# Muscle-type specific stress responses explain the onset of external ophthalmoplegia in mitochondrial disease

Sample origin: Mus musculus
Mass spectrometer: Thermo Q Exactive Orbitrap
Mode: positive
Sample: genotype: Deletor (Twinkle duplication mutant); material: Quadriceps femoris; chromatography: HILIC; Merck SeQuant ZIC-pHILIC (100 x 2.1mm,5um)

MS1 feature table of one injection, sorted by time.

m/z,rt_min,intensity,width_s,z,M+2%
550.235,11.34,1.7e5,15,-,-
301.151,11.34,1.5e5,9,-,-
248.053,11.36,1.8e6,18,-,-
205.082,11.36,3.1e5,9,-,-
217.082,11.36,1.8e5,32,-,-
276.085,11.36,1.8e5,7,-,-
138.103,11.36,1.4e5,11,-,-
226.082,11.36,1.4e5,9,-,-
114.066,11.38,2.4e6,9,-,-
90.055,11.38,1.2e6,17,-,-
335.074,11.38,8.3e5,8,1,-
364.066,11.38,3.1e5,9,-,-
545.009,11.38,2.9e5,8,-,-
422.036,11.38,2.3e5,7,-,-
76.039,11.38,2.3e5,78,-,-
254.043,11.38,2.1e5,11,-,-
276.156,11.40,4.2e5,13,1,-
389.132,11.40,3.7e5,11,1,-
505.177,11.44,6.1e5,20,-,-
300.984,11.44,3.5e5,45,-,-
360.140,11.44,1.5e5,14,-,-
325.113,11.46,9.6e5,19,1,-
392.915,11.46,8.0e5,24,-,-
487.166,11.46,7.1e5,18,-,-
58.022,11.46,4.8e5,15,-,-
701.131,11.46,2.5e5,14,1,-
511.108,11.46,2.5e5,11,1,-
263.053,11.46,2.0e5,9,-,-
588.869,11.46,1.6e5,23,-,-
116.011,11.48,2.3e6,23,-,-
196.961,11.48,1.8e6,23,-,-
98.984,11.48,9.2e5,12,-,-
213.988,11.48,8.5e5,25,-,-
357.934,11.48,3.8e5,31,1,-
336.894,11.48,3.2e5,27,-,-
219.134,11.48,3.1e5,9,-,-
140.011,11.48,2.4e5,20,-,-
163.060,11.48,2.2e5,17,-,-
278.064,11.48,1.9e5,12,-,-
145.050,11.48,1.7e5,18,-,-
504.193,11.48,1.7e5,18,-,-
311.965,11.50,1.2e6,25,-,-
409.942,11.50,1.2e6,24,-,-
507.919,11.50,8.9e5,23,-,-
294.938,11.50,6.8e5,21,-,-
414.884,11.50,5.9e5,27,1,17
256.928,11.50,3.5e5,30,-,-
342.140,11.50,3.3e5,18,-,-
603.154,11.52,2.2e6,17,1,8
447.068,11.52,1.2e6,11,1,4
490.892,11.52,4.2e5,23,-,-
605.896,11.52,3.6e5,23,-,-
488.170,11.52,1.6e5,19,-,-
703.872,11.52,1.5e5,23,-,-
311.172,11.52,1.5e5,21,-,-
353.921,11.52,1.4e5,28,-,-
439.123,11.54,2.9e5,11,1,-
114.066,11.56,2.6e6,15,-,-
191.066,11.60,8.6e5,11,1,-
98.984,11.60,5.9e5,13,-,-
171.005,11.65,6.8e5,10,-,-
261.037,11.65,4.1e5,10,1,-
219.006,11.65,3.0e5,10,-,-
273.037,11.65,2.7e5,10,-,-
243.027,11.65,2.6e5,20,-,-
190.119,11.67,2.4e5,10,1,-
400.145,11.69,3.2e5,11,1,-
281.600,11.69,3.1e5,13,-,-
218.125,11.69,2.8e5,11,1,-
416.861,11.71,2.5e5,25,-,-
427.096,11.71,2.0e5,11,1,-
198.097,11.73,2.7e5,11,-,-
291.130,11.75,8.3e5,10,1,-
619.257,11.75,1.8e5,11,1,-
584.089,11.77,2.3e5,13,1,-
405.010,11.77,2.1e5,9,-,-
104.071,11.81,1.4e6,24,-,-
362.120,11.85,4.7e5,9,-,-
684.256,11.87,2.4e5,19,1,-
59.061,11.89,1.7e6,8,-,-
61.040,11.89,1.2e6,6,-,-
431.177,11.89,3.7e5,8,1,-
70.065,11.89,1.9e5,46,-,-
657.996,11.89,1.4e5,9,-,-
560.019,11.91,4.5e5,9,-,-
152.053,11.91,2.8e5,7,-,-
727.123,11.93,2.1e6,8,1,7
97.029,11.93,6.3e5,11,-,-
386.047,11.93,3.0e5,12,-,-
402.021,11.93,2.8e5,11,-,-
568.176,11.93,2.2e5,8,-,-
91.015,11.93,2.1e5,11,-,-
97.027,11.93,1.8e5,13,-,-
90.055,11.95,1.8e6,33,-,-
153.041,11.95,1.0e6,8,1,-
135.030,11.95,9.2e5,8,1,-
348.071,11.95,2.9e5,15,-,-
153.054,11.95,2.7e5,11,-,-
249.108,11.95,2.4e5,8,-,-
142.086,11.95,2.1e5,12,-,-
113.107,11.95,2.0e5,28,-,-
130.086,11.95,1.9e5,15,-,-
409.124,11.95,1.7e5,9,-,-
84.044,11.95,1.5e5,16,-,-
95.060,11.95,1.4e5,6,-,-
484.277,11.97,2.0e5,12,1,-
310.087,11.97,1.7e5,15,-,-
364.103,11.97,1.4e5,12,-,-
123.055,11.99,1.7e6,100,-,-
61.040,11.99,1.5e6,18,-,-
349.172,11.99,2.0e5,13,3,-
212.106,11.99,1.7e5,37,-,-
277.103,12.01,4.4e5,7,-,-
214.099,12.01,2.2e5,37,-,-
212.087,12.01,2.2e5,19,-,-
243.027,12.03,1.6e5,12,-,-
225.016,12.05,1.5e5,9,-,-
261.037,12.09,6.0e5,12,1,-
278.064,12.09,5.1e5,11,-,-
269.117,12.11,2.9e5,11,1,-
148.061,12.13,1.9e6,9,1,-
287.088,12.13,2.7e5,11,-,-
130.050,12.15,5.9e5,19,1,-
263.088,12.15,4.9e5,9,1,-
428.037,12.15,4.8e5,19,1,-
408.162,12.15,1.9e5,9,1,-
327.080,12.15,1.5e5,9,-,-
307.083,12.17,1.1e6,6,2,-
262.140,12.17,4.4e5,11,1,-
328.995,12.17,3.2e5,7,-,-
243.650,12.17,2.5e5,5,-,-
343.054,12.17,2.0e5,9,-,-
212.103,12.17,1.6e5,20,-,-
613.160,12.19,9.0e5,12,1,9
249.072,12.21,3.5e5,9,1,-
157.074,12.21,1.4e5,49,-,-
304.162,12.26,1.8e5,11,-,-
114.066,12.28,3.0e6,11,-,-
90.055,12.28,1.0e6,6,-,-
123.040,12.28,8.3e5,21,-,-
132.138,12.28,7.0e5,15,1,-
291.083,12.28,3.2e5,9,1,-
89.071,12.28,2.7e5,18,-,-
336.140,12.28,2.5e5,9,1,-
205.155,12.30,4.2e5,12,1,4
58.065,12.30,1.8e5,65,-,-
83.060,12.36,2.7e6,13,-,-
59.061,12.36,2.1e6,34,-,-
90.055,12.36,1.1e6,43,-,-
277.103,12.36,9.1e5,9,1,-
238.038,12.36,3.2e5,8,1,-
259.093,12.36,3.1e5,8,1,-
104.071,12.38,2.2e6,17,-,-
299.172,12.46,3.0e5,14,1,-
263.088,12.50,4.3e5,11,1,-
110.071,12.50,3.4e5,53,-,-
308.020,12.50,3.0e5,10,-,-
104.071,12.52,2.0e6,21,-,-
123.040,12.52,9.8e5,13,-,-
245.077,12.52,1.6e5,10,-,-
255.145,12.56,1.4e6,12,1,25
249.072,12.56,8.5e5,10,1,-
375.224,12.56,3.0e5,10,1,-
221.150,12.58,1.8e5,11,-,-
123.041,12.60,1.0e6,5,-,-
188.116,12.60,7.9e5,7,2,-
145.134,12.60,1.6e5,15,-,-
109.076,12.62,3.9e5,21,-,-
59.061,12.64,1.7e6,5,-,-
355.057,12.68,3.2e5,11,-,-
204.033,12.68,2.1e5,11,-,-
284.044,12.70,3.3e5,11,1,-
59.061,12.78,1.8e6,10,-,-
90.092,12.80,4.2e5,29,-,-
116.011,12.80,1.4e5,14,-,-
175.144,12.82,5.4e5,15,1,-
83.060,12.86,2.2e6,11,-,-
232.166,12.86,1.7e5,12,-,-
123.041,12.88,1.5e6,25,-,-
137.046,12.88,9.6e5,15,-,-
82.053,12.88,7.2e5,20,-,-
176.962,12.88,3.4e5,19,-,-
151.080,12.92,3.1e5,11,-,-
210.061,12.92,2.9e5,15,-,-
297.057,12.92,2.0e5,15,-,-
256.030,12.92,1.8e5,19,1,15
215.016,12.94,2.2e5,12,-,-
59.061,12.96,1.7e6,9,-,-
464.082,12.98,4.4e5,10,1,-
114.066,13.00,3.0e6,6,-,-
83.060,13.00,2.3e6,7,-,-
59.061,13.02,2.2e6,8,-,-
87.092,13.02,8.1e5,18,1,-
148.097,13.08,9.1e5,16,1,3
131.118,13.08,3.8e5,18,1,-
137.046,13.10,7.0e5,8,-,-
83.061,13.18,2.5e6,19,-,-
104.071,13.18,2.3e6,26,-,-
61.040,13.18,1.2e6,25,-,-
90.055,13.18,1.1e6,145,-,-
137.046,13.18,7.3e5,104,-,-
123.041,13.20,2.0e6,13,-,-
420.125,13.20,2.7e5,10,1,-
205.155,13.20,1.8e5,11,-,-
300.646,13.20,1.6e5,43,-,-
306.076,13.20,1.5e5,10,-,-
212.106,13.20,1.4e5,19,-,-
82.053,13.22,4.6e5,11,-,-
444.032,13.33,8.1e5,19,1,4
104.107,13.35,2.6e6,5,-,-
104.071,13.35,1.5e6,6,-,-
58.065,13.43,3.0e5,8,-,-
59.061,13.45,1.9e6,21,-,-
83.060,13.47,1.9e6,8,-,-
118.086,13.49,2.5e6,8,-,-
62.060,13.49,2.4e6,6,-,-
82.053,13.49,4.9e5,12,-,-
414.885,13.53,2.2e5,51,-,-
214.647,13.55,2.1e5,14,2,-
83.061,13.59,2.1e6,6,-,-
58.065,13.59,1.2e6,5,-,-
61.040,13.59,1.1e6,12,-,-
118.086,13.61,2.8e6,6,-,-
131.082,13.61,2.9e5,22,-,-
357.934,13.61,1.9e5,64,-,-
104.078,13.63,1.8e5,16,-,-
60.081,13.65,1.4e6,6,1,-
59.073,13.65,2.7e5,5,-,-
104.101,13.65,2.6e5,15,-,-
300.984,13.67,3.0e5,51,1,-
140.118,13.67,2.0e5,26,-,-
157.097,13.69,1.3e6,19,1,-
105.104,13.69,6.6e5,18,-,-
88.076,13.69,5.5e5,24,-,-
233.150,13.69,3.6e5,12,1,-
124.041,13.69,3.1e5,91,-,-
144.139,13.69,1.7e5,15,-,-
83.060,13.71,2.3e6,11,-,-
130.086,13.71,3.9e5,18,-,-
59.073,13.71,2.5e5,9,-,-
190.157,13.71,1.9e5,13,-,-
84.081,13.71,1.7e5,9,-,-
60.081,13.73,1.3e6,9,-,-
104.136,13.73,2.9e5,8,-,-
189.153,13.73,2.1e5,8,-,-
179.630,13.77,2.8e6,5,-,-
133.097,13.79,1.6e6,5,-,-
104.113,13.79,4.5e5,15,-,-
123.041,13.81,2.5e6,43,-,-
347.229,13.81,2.3e6,18,1,-
104.071,13.81,1.8e6,9,-,-
191.139,13.81,1.7e6,12,1,-
164.067,13.81,8.8e5,348,1,-
369.250,13.81,7.9e5,16,1,-
139.123,13.81,4.0e5,206,-,-
125.038,13.81,3.9e5,443,-,-
144.982,13.81,2.4e5,27,-,-
86.097,13.81,1.6e5,45,-,-
123.055,13.83,1.6e6,67,-,-
61.040,13.83,1.3e6,20,-,-
100.076,13.83,4.5e5,237,-,-
185.129,13.83,4.0e5,15,2,-
340.224,13.87,1.0e6,14,1,-
72.081,13.87,4.1e5,11,-,-
401.240,13.87,2.6e5,14,1,-
179.135,13.87,1.7e5,7,-,-
59.061,13.89,2.1e6,20,-,-
229.155,13.89,7.0e5,14,1,-
183.149,13.89,6.0e5,14,-,-
117.074,13.89,1.5e5,18,-,-
204.135,13.89,1.5e5,14,-,-
166.065,13.89,1.5e5,69,-,-
228.171,13.91,1.9e6,14,1,-
177.087,13.91,8.4e5,15,1,-
218.150,13.92,7.3e5,13,1,-
179.121,13.92,1.9e5,13,-,-
116.071,13.94,2.7e6,11,-,-
115.087,13.94,1.1e6,12,1,-
265.112,13.94,2.8e5,24,1,-
179.122,13.94,1.8e5,13,-,-
253.044,13.94,1.6e5,18,-,-
70.065,13.96,7.2e5,19,-,-
59.061,14.02,2.0e6,14,-,-
156.077,14.04,2.6e6,17,-,-
56.050,14.12,1.5e5,51,-,-
61.040,14.14,1.1e6,31,-,-
76.076,14.14,5.5e5,17,-,-
123.055,14.22,1.4e6,31,-,-
86.060,14.22,2.5e5,102,-,-
123.040,14.36,2.0e6,29,-,-
156.077,14.36,1.6e6,25,-,-
161.129,14.38,2.5e6,12,1,-
189.135,14.38,1.5e6,17,1,-
114.066,14.40,2.5e6,13,-,-
59.061,14.40,1.9e6,17,-,-
104.071,14.40,1.6e6,5,-,-
325.161,14.40,1.5e5,17,-,-
244.141,14.44,2.1e5,18,1,-
123.040,14.52,2.3e6,26,-,-
188.140,14.52,1.8e5,13,-,-
141.051,14.54,4.3e5,113,-,-
246.156,14.54,3.1e5,17,1,-
114.066,14.58,2.5e6,8,-,-
61.040,14.60,1.1e6,5,1,-
112.087,14.64,2.4e6,8,-,-
193.132,14.72,2.7e6,12,2,-
203.007,14.72,1.3e6,110,-,-
205.005,14.72,2.0e5,52,-,-
181.031,14.72,1.5e5,41,-,-
199.132,14.72,1.4e5,17,2,-
104.071,14.82,1.8e6,27,-,-
132.102,14.82,1.2e6,27,1,-
123.594,14.82,5.2e5,5,-,-
164.128,14.82,2.2e5,22,-,-
147.113,14.86,2.7e6,4,-,-
59.061,14.86,2.1e6,17,-,-
84.081,14.88,4.1e5,5,-,-
82.053,14.94,4.0e5,39,-,-
290.171,14.98,3.1e5,15,-,-
457.269,14.98,1.6e5,9,-,-
61.544,14.98,1.4e5,13,-,-
300.690,14.99,2.8e6,15,2,-
84.081,14.99,2.3e6,6,1,-
83.060,14.99,2.0e6,13,-,-
123.594,14.99,1.8e6,13,-,-
214.091,14.99,1.7e6,33,-,-
156.077,14.99,1.3e6,43,-,-
203.223,14.99,1.3e6,15,1,-
247.179,14.99,1.1e6,12,-,-
229.155,14.99,6.7e5,14,1,-
210.109,14.99,5.1e5,18,-,-
139.123,14.99,4.2e5,84,-,-
58.065,14.99,3.9e5,18,-,-
212.106,14.99,2.6e5,12,-,-
124.096,14.99,2.5e5,9,-,-
198.185,14.99,1.6e5,77,-,-
58.064,14.99,1.5e5,15,-,-
59.061,15.01,2.1e6,14,-,-
104.071,15.01,1.6e6,9,-,-
123.055,15.01,1.5e6,33,-,-
61.040,15.01,1.3e6,19,-,-
95.060,15.01,6.3e5,36,1,-
60.056,15.01,3.6e5,21,-,-
56.050,15.01,1.9e5,12,-,-
291.640,15.01,1.6e5,9,-,-
131.090,15.03,1.4e6,13,1,-
129.102,15.03,1.0e6,13,1,-
158.621,15.03,4.6e5,5,-,-
358.201,15.05,1.8e6,14,1,-
293.218,15.05,1.2e6,12,1,-
315.188,15.05,4.9e5,14,1,25
169.095,15.05,3.6e5,19,-,-
148.110,15.05,3.5e5,14,-,-
128.071,15.05,2.2e5,20,-,-
340.190,15.05,1.4e5,14,-,-
147.108,15.07,3.3e5,11,-,-
251.135,15.07,2.8e5,18,-,-
413.165,15.07,2.1e5,18,-,-
212.085,15.07,1.5e5,37,-,-
214.099,15.09,1.9e5,25,-,-
212.087,15.09,1.8e5,15,-,-
104.071,15.11,1.5e6,32,-,-
267.059,15.15,3.3e5,26,1,-
59.061,15.17,1.9e6,7,-,-
252.163,15.17,3.1e5,19,2,-
212.106,15.17,1.8e5,17,-,-
114.066,15.19,2.6e6,6,-,-
114.066,15.27,2.5e6,5,-,-
83.060,15.27,1.5e6,6,-,-
123.055,15.27,1.3e6,13,-,-
300.984,15.51,2.0e5,21,-,-
176.962,15.51,1.4e5,17,-,-
137.046,15.53,4.0e5,21,-,-
114.066,15.55,2.2e6,13,-,-
175.111,15.61,5.2e5,8,-,-
175.108,15.61,2.1e5,17,-,-
175.132,15.61,1.8e5,13,-,-
175.129,15.63,2.2e5,18,-,-
197.101,15.63,2.1e5,19,-,-
175.059,15.63,1.5e5,12,-,-
219.109,15.67,2.6e6,13,1,-
59.061,15.67,1.9e6,31,-,-
83.060,15.67,1.7e6,18,-,-
61.040,15.67,1.3e6,13,1,-
176.117,15.67,1.1e6,18,1,3
238.115,15.67,5.4e5,19,1,-
130.098,15.67,4.9e5,17,-,-
203.223,15.67,4.8e5,13,1,-
349.231,15.67,3.8e5,9,1,-
158.093,15.69,1.6e6,14,-,-
386.207,15.69,6.6e5,13,1,-
70.065,15.69,3.7e5,19,-,-
295.065,15.69,1.7e5,19,1,15
127.098,15.71,1.7e5,13,-,-
175.180,15.71,1.7e5,15,-,-
104.071,15.76,1.8e6,9,-,-
90.055,15.76,8.6e5,38,1,-
175.125,15.76,5.2e5,20,-,-
82.053,15.76,3.6e5,89,-,-
175.113,15.82,2.3e5,8,-,-
